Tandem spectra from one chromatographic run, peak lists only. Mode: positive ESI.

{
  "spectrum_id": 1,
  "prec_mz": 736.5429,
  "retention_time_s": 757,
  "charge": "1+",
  "MZ": [57.0706,74.0971,383.1388,439.2035,495.2654,551.3254],
  "i": [12,100,4,6,11,4]
}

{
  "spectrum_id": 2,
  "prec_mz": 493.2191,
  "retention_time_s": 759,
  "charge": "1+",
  "MZ": [57.0707,74.0970,338.1565,340.1725,346.0559,402.1190,420.1294],
  "i": [12,100,10,6,4,55,96]
}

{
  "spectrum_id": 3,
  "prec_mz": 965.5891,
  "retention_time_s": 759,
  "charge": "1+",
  "MZ": [74.0970,402.1191,420.1298],
  "i": [34,14,100]
}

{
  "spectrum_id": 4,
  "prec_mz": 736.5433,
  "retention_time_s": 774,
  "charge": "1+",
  "MZ": [57.0706,74.0971,217.2220,383.1399,439.2036,495.2661,607.3887],
  "i": [11,100,8,4,6,10,4]
}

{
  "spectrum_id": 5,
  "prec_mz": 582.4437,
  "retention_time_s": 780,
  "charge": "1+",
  "MZ": [57.0706,74.0970,140.0231,172.0525,242.0060,303.3455],
  "i": [12,100,5,4,5,11]
}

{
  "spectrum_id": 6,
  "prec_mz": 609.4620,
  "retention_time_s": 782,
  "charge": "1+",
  "MZ": [57.0706,74.0970,217.1845,217.2114,303.3196],
  "i": [9,100,11,12,5]
}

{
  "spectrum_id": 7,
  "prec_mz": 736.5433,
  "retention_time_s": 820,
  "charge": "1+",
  "MZ": [57.0706,74.0970,217.9586,439.2038,495.2669,551.3279],
  "i": [12,100,5,6,10,6]
}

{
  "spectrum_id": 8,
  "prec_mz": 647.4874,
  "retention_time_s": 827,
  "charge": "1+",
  "MZ": [57.0707,74.0970,147.1173,303.3038,303.3426],
  "i": [10,100,4,5,8]
}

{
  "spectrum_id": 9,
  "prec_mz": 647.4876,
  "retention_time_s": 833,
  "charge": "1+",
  "MZ": [57.0706,74.0970],
  "i": [10,100]
}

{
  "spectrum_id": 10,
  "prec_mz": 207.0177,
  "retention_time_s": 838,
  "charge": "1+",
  "MZ": [115.9643,116.9722,133.9747,156.9908,184.0017],
  "i": [100,9,43,8,13]
}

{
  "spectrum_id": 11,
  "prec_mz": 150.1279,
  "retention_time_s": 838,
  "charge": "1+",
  "MZ": [51.9407,67.9355,85.9460,105.9633,126.9722,128.9514,140.9513,144.9827,146.9745,150.1276],
  "i": [11,100,9,15,31,10,72,27,17,33]
}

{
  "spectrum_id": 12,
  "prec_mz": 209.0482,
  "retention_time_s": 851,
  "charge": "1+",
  "MZ": [57.0706,73.0474,91.0576,111.0667,112.0506,191.1069,194.9953,203.9378,207.0337,209.0479],
  "i": [29,14,15,31,15,24,13,13,27,100]
}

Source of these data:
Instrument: Q Exactive HF
Preparation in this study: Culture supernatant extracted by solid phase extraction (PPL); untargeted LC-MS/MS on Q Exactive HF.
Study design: Exo-metabolomics of culture supernatant from iron oxidizing bacteria, compared with medium blanks. Supernatants were solid phase extracted and analysed by untargeted LC-MS/MS.
Sample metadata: material: culture supernatant; extract: solid phase extraction (PPL)
Project: Iron Oxidizing Bacteria Exo-Metabolomics
Tags: Non-targeted Metabolomics, Iron Oxidizing Bacteria, Exo-Metabolome
